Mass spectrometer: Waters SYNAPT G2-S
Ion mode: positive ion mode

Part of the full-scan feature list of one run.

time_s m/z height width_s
102 171.153 2.9e2 1
102 295.094 2.5e2 2
102 219.061 2.5e2 1
102 170.979 2.5e2 5
103 171.151 3.3e2 2
103 84.960 4.3e2 2
103 137.966 3.0e2 6
104 134.943 2.8e2 1
104 202.183 3.8e2 1
104 214.920 2.5e2 5
104 284.239 2.9e2 3
104 161.099 2.8e2 3
106 191.146 5.1e2 4
107 137.988 3.3e2 2
107 127.981 3.2e2 4
108 214.919 3.3e2 2
109 230.893 4.0e2 1
109 100.957 2.3e2 2
110 194.120 3.3e2 3
110 284.241 2.3e2 2
111 192.948 2.7e2 1
111 104.010 2.7e2 2
111 246.865 2.9e2 2
112 191.943 4.7e2 2
112 98.962 3.7e2 6
112 156.044 2.6e2 2
112 149.025 2.4e2 1
113 194.121 2.6e2 1
113 192.162 2.5e2 1
113 192.942 2.8e2 3
115 170.979 2.9e2 3
115 301.080 6.0e2 6
115 104.009 2.7e2 1
116 137.966 2.4e2 2
116 84.960 3.5e2 4
116 161.098 2.7e2 2
116 136.933 3.8e2 1
117 193.932 3.3e2 1
117 192.162 2.6e2 2
117 293.114 2.6e2 3
